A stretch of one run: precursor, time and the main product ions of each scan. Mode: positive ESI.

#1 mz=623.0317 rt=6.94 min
[269.9346,41]
[287.9476,59]
[289.9448,72]
[290.9301,39]
[291.9405,50]
[329.9569,46]
[331.9566,140]
[351.9592,77]
[353.9582,75]
[371.9685,48]
[373.9587,58]
[393.9700,202]
[395.9647,68]
[413.9790,145]
[415.9707,123]
[455.9897,165]
[457.9821,75]
[475.9947,209]
[477.9913,438]
[478.9895,80]
[493.9980,42]
[540.0059,999]
[541.0091,132]
[558.0148,333]
[623.0317,995]

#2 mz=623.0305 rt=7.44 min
[269.9349,37]
[289.9457,98]
[331.9529,110]
[351.9573,64]
[353.9569,76]
[393.9699,205]
[395.9663,54]
[413.9776,121]
[415.9727,150]
[416.9662,38]
[455.9867,159]
[457.9839,60]
[475.9977,178]
[477.9901,388]
[540.0053,876]
[541.0084,84]
[558.0162,364]
[559.0178,34]
[623.0314,999]

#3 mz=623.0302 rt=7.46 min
[247.9318,45]
[269.9362,45]
[289.9446,72]
[290.9289,40]
[291.9391,35]
[292.9249,46]
[331.9570,106]
[333.9460,35]
[351.9577,46]
[353.9526,58]
[354.9389,33]
[371.9669,38]
[373.9653,37]
[391.9753,58]
[393.9745,133]
[413.9757,120]
[415.9757,127]
[416.9666,34]
[455.9849,127]
[457.9786,63]
[475.9945,198]
[477.9885,346]
[478.9846,44]
[540.0054,999]
[541.0049,140]
[558.0142,257]
[559.0275,36]
[623.0314,951]

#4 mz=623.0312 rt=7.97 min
[245.9334,42]
[287.9479,62]
[289.9454,48]
[331.9543,122]
[351.9616,95]
[353.9583,74]
[354.9421,34]
[371.9714,36]
[373.9651,33]
[391.9778,34]
[393.9710,150]
[395.9713,51]
[413.9811,141]
[415.9747,163]
[416.9632,52]
[455.9882,240]
[457.9890,49]
[475.9921,199]
[477.9901,424]
[478.9744,39]
[540.0070,999]
[541.0090,101]
[558.0186,270]
[623.0318,888]

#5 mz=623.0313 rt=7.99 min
[267.9409,34]
[287.9460,33]
[289.9408,66]
[290.9279,44]
[311.9481,48]
[331.9540,88]
[333.9522,44]
[351.9602,46]
[353.9529,54]
[393.9732,195]
[395.9651,44]
[413.9763,119]
[415.9715,147]
[455.9897,181]
[457.9896,64]
[475.9920,171]
[477.9895,341]
[478.9823,49]
[540.0062,999]
[541.0070,108]
[558.0185,247]
[559.0135,34]
[623.0328,814]

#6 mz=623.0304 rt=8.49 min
[206.9667,46]
[245.9408,36]
[269.9357,37]
[289.9453,44]
[290.9278,35]
[291.9413,62]
[309.9516,47]
[311.9448,46]
[331.9557,63]
[349.9608,36]
[351.9620,74]
[352.9432,35]
[393.9690,146]
[395.9635,66]
[413.9766,160]
[415.9704,118]
[455.9888,167]
[457.9796,95]
[475.9915,121]
[477.9892,404]
[478.9937,34]
[540.0052,810]
[541.0064,85]
[558.0162,256]
[623.0313,999]

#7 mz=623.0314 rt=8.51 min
[289.9438,45]
[290.9258,43]
[292.9270,40]
[311.9498,29]
[331.9523,82]
[351.9569,30]
[352.9495,32]
[391.9708,29]
[393.9705,144]
[395.9622,51]
[411.9830,32]
[413.9760,79]
[415.9735,86]
[416.9599,51]
[455.9880,132]
[475.9937,153]
[477.9894,329]
[478.9916,54]
[540.0041,693]
[541.0082,119]
[558.0170,222]
[559.0212,32]
[623.0328,999]

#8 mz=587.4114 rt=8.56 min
[189.0207,53]
[587.4139,999]

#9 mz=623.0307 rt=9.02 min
[204.9773,45]
[269.9385,38]
[289.9433,56]
[290.9268,37]
[291.9437,38]
[311.9454,44]
[331.9601,97]
[333.9529,51]
[351.9581,92]
[353.9544,37]
[371.9743,32]
[373.9615,47]
[393.9701,178]
[394.9689,32]
[413.9768,122]
[415.9724,180]
[416.9606,48]
[455.9851,186]
[456.9928,41]
[457.9850,60]
[475.9939,241]
[477.9895,269]
[478.9914,31]
[540.0065,999]
[541.0107,140]
[558.0142,192]
[559.0151,38]
[623.0320,758]

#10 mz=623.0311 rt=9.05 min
[204.9719,36]
[269.9373,68]
[287.9480,51]
[289.9416,40]
[290.9258,88]
[291.9391,35]
[309.9536,38]
[311.9490,46]
[331.9579,69]
[349.9595,37]
[351.9576,124]
[352.9487,43]
[353.9500,59]
[354.9398,45]
[393.9714,216]
[413.9765,72]
[415.9702,117]
[455.9851,201]
[457.9838,73]
[475.9936,185]
[477.9900,317]
[478.9875,50]
[520.0000,36]
[540.0048,941]
[541.0035,108]
[558.0175,345]
[559.0181,89]
[623.0340,999]

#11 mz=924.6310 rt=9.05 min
[275.9576,90]
[351.8230,96]
[430.6821,93]
[512.9106,90]
[922.0082,268]
[924.6260,999]

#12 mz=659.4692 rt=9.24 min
[164.9310,27]
[659.4719,999]

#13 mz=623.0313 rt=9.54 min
[125.9917,39]
[269.9360,69]
[289.9467,72]
[291.9357,43]
[331.9539,94]
[351.9642,50]
[353.9595,49]
[354.9410,37]
[393.9703,221]
[411.9811,39]
[413.9738,108]
[414.9747,38]
[415.9725,154]
[455.9890,238]
[475.9948,148]
[477.9894,413]
[478.9849,70]
[540.0066,962]
[541.0109,129]
[558.0166,314]
[559.0213,45]
[623.0305,999]

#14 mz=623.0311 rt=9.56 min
[269.9347,48]
[289.9433,55]
[290.9252,34]
[291.9391,33]
[331.9564,74]
[333.9486,52]
[351.9605,97]
[373.9631,43]
[393.9684,190]
[395.9667,51]
[413.9795,135]
[415.9724,159]
[455.9888,176]
[457.9810,65]
[475.9925,221]
[477.9861,308]
[478.9871,57]
[540.0064,865]
[541.0065,119]
[558.0158,291]
[559.0255,35]
[623.0332,999]

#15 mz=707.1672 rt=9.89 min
[225.0630,86]
[270.9790,57]
[299.0603,95]
[300.0581,109]
[301.0618,64]
[314.0613,75]
[319.0880,52]
[357.0762,103]
[703.5029,81]
[707.1703,999]

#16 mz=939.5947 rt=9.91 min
[183.1122,51]
[939.5972,999]

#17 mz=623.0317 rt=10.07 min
[287.9459,40]
[289.9438,70]
[291.9385,39]
[331.9528,73]
[333.9484,39]
[351.9592,76]
[393.9689,157]
[413.9741,132]
[415.9716,122]
[455.9888,156]
[457.9770,59]
[475.9929,191]
[477.9889,347]
[478.9890,42]
[540.0046,939]
[541.0078,145]
[558.0165,317]
[559.0161,70]
[623.0325,999]

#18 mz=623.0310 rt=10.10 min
[287.9459,37]
[289.9433,55]
[331.9542,71]
[351.9594,68]
[352.9437,36]
[353.9550,47]
[373.9674,44]
[393.9719,167]
[395.9665,33]
[413.9783,105]
[415.9725,115]
[455.9881,173]
[457.9812,42]
[475.9925,139]
[477.9880,335]
[540.0071,999]
[541.0098,108]
[558.0145,280]
[559.0151,35]
[623.0312,903]

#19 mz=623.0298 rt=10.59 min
[289.9434,64]
[291.9377,46]
[309.9509,35]
[331.9506,84]
[351.9606,69]
[353.9530,56]
[373.9654,50]
[393.9738,147]
[395.9706,38]
[413.9771,128]
[415.9715,105]
[455.9874,205]
[457.9854,55]
[475.9931,174]
[477.9897,363]
[478.9901,40]
[540.0062,968]
[541.0077,107]
[558.0200,287]
[559.0201,34]
[623.0355,999]

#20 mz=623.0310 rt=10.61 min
[287.9481,46]
[289.9433,47]
[290.9270,39]
[291.9375,50]
[331.9533,98]
[351.9637,43]
[353.9576,52]
[354.9446,38]
[393.9710,194]
[395.9676,38]
[413.9785,91]
[415.9723,103]
[455.9873,197]
[457.9790,63]
[475.9965,150]
[477.9895,386]
[478.9910,39]
[540.0059,999]
[541.0090,128]
[558.0142,338]
[623.0331,888]

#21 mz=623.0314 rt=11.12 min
[125.9927,46]
[248.9830,52]
[269.9359,38]
[289.9439,68]
[331.9541,139]
[333.9475,47]
[351.9576,104]
[352.9438,40]
[353.9518,72]
[373.9673,50]
[393.9698,232]
[394.9704,40]
[413.9772,188]
[415.9758,142]
[435.9823,37]
[455.9897,145]
[456.9879,49]
[457.9860,60]
[475.9928,192]
[477.9897,377]
[478.9866,61]
[540.0083,999]
[541.0059,160]
[542.0130,42]
[558.0187,351]
[559.0151,47]
[602.0289,35]
[623.0315,929]

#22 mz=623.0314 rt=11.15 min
[289.9467,45]
[291.9393,41]
[329.9586,46]
[331.9524,105]
[333.9467,37]
[349.9646,43]
[351.9596,44]
[353.9554,64]
[373.9657,39]
[393.9713,187]
[395.9656,52]
[413.9775,154]
[415.9753,126]
[455.9867,186]
[457.9847,62]
[475.9953,207]
[477.9913,353]
[478.9919,45]
[540.0054,999]
[541.0063,159]
[558.0157,282]
[602.0142,44]
[623.0321,924]

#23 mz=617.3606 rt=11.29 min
[133.1041,139]
[219.1761,457]
[220.1776,112]
[336.1332,212]
[338.0902,118]
[339.1145,120]
[354.1409,164]
[540.0086,123]
[615.5746,999]

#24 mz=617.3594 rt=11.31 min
[133.9812,170]
[219.1775,999]
[220.1803,304]
[236.0822,155]
[245.1943,158]
[295.0481,165]
[318.1226,139]
[321.1047,184]
[336.1257,624]
[354.1166,167]
[518.0772,151]
[539.9523,139]
[539.9918,363]
[588.8289,214]
[615.5730,808]
[617.3566,189]

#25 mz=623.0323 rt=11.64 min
[158.9698,48]
[269.9367,74]
[287.9555,45]
[289.9393,130]
[291.9384,70]
[309.9460,89]
[311.9489,75]
[331.9527,186]
[351.9592,81]
[391.9775,44]
[393.9712,218]
[411.9921,47]
[413.9796,174]
[414.9564,68]
[415.9712,145]
[433.9919,45]
[455.9868,261]
[456.9780,44]
[457.9872,63]
[475.9953,219]
[477.9913,385]
[478.9842,64]
[520.0108,45]
[540.0024,901]
[541.0079,124]
[558.0199,354]
[559.0227,125]
[623.0303,999]

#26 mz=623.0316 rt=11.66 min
[206.9678,83]
[248.9790,77]
[250.9814,42]
[288.9329,45]
[289.9520,71]
[311.9539,52]
[331.9553,157]
[349.9663,47]
[353.9525,55]
[371.9782,62]
[373.9538,51]
[393.9691,96]
[395.9563,42]
[412.0041,67]
[413.9651,58]
[415.9698,170]
[455.9938,83]
[457.9866,103]
[458.9794,50]
[475.9912,206]
[477.9917,389]
[478.9961,100]
[540.0046,999]
[541.0087,244]
[558.0162,239]
[559.0169,89]
[560.0229,46]
[623.0299,805]

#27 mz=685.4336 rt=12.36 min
[174.9517,45]
[210.0644,32]
[226.9531,55]
[247.0900,36]
[275.1284,30]
[336.0989,42]
[395.9670,33]
[685.4348,999]

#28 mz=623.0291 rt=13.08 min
[125.9938,153]
[158.9651,182]
[216.9256,249]
[226.9503,566]
[234.0266,160]
[310.9248,143]
[331.9555,198]
[371.9852,186]
[393.9782,218]
[413.9893,320]
[415.9726,210]
[416.9533,186]
[455.9886,244]
[475.9956,447]
[477.9893,284]
[479.0011,194]
[493.9897,174]
[540.0060,819]
[541.0284,277]
[558.0101,136]
[582.9962,139]
[617.8621,172]
[621.4188,146]
[623.0237,999]

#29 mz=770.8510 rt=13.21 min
[90.9770,25]
[158.9640,83]
[226.9529,999]
[227.9589,25]
[294.9329,58]
[362.9251,389]
[363.9254,29]
[430.9159,136]
[498.8957,71]
[566.8904,44]
[702.8577,23]

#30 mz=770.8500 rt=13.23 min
[90.9767,22]
[158.9648,108]
[226.9519,999]
[294.9370,67]
[357.8990,25]
[362.9251,254]
[430.9153,202]
[498.8889,25]
[566.8849,22]

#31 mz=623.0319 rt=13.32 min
[125.9929,52]
[247.9276,60]
[248.9205,55]
[269.9339,97]
[287.9462,76]
[289.9461,71]
[291.9368,62]
[331.9490,82]
[333.9512,60]
[349.9706,94]
[351.9598,112]
[353.9572,90]
[393.9666,259]
[394.9688,56]
[395.9674,57]
[411.9901,67]
[413.9727,177]
[415.9696,134]
[455.9866,157]
[475.9901,144]
[477.9887,486]
[478.9873,71]
[496.0013,98]
[540.0052,999]
[541.0063,140]
[558.0151,308]
[559.0254,67]
[623.0297,712]

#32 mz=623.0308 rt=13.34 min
[290.0023,32]
[290.9275,80]
[331.9526,58]
[333.9470,48]
[351.9591,70]
[353.9555,84]
[393.9719,134]
[395.9637,31]
[413.9808,81]
[415.9686,208]
[455.9864,214]
[475.9973,169]
[477.9918,427]
[478.9910,55]
[494.0101,35]
[540.0077,860]
[541.0081,114]
[558.0149,274]
[623.0339,999]

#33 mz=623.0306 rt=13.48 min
[204.9753,41]
[287.9477,46]
[289.9437,71]
[290.9292,41]
[331.9551,88]
[333.9553,35]
[351.9585,72]
[353.9552,41]
[373.9638,46]
[393.9710,227]
[395.9688,39]
[413.9768,129]
[415.9705,174]
[416.9585,46]
[455.9882,247]
[457.9849,73]
[475.9911,221]
[477.9896,458]
[478.9901,35]
[540.0057,999]
[541.0079,133]
[558.0173,327]
[559.0259,37]
[623.0326,936]

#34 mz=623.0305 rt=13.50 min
[269.9364,48]
[287.9460,35]
[289.9392,51]
[331.9531,92]
[351.9577,69]
[353.9553,35]
[354.9383,37]
[373.9636,51]
[393.9696,165]
[413.9764,116]
[415.9722,114]
[455.9884,155]
[457.9822,55]
[475.9925,225]
[477.9892,377]
[478.9850,54]
[540.0056,999]
[541.0082,119]
[558.0131,335]
[559.0179,42]
[623.0328,992]

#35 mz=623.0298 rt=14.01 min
[289.9426,64]
[331.9532,79]
[351.9604,80]
[353.9560,47]
[373.9619,41]
[393.9695,195]
[413.9756,138]
[415.9692,164]
[455.9867,195]
[457.9794,51]
[475.9919,262]
[477.9869,421]
[540.0045,999]
[541.0058,117]
[558.0164,377]
[559.0190,41]
[623.0304,973]

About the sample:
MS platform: maXis
Time: 3 h
Setting: bioreactor
Treatment: Tyrosocholic acid
Project: Bile Acid Bioreactor Samples
Keywords: Bile Acids
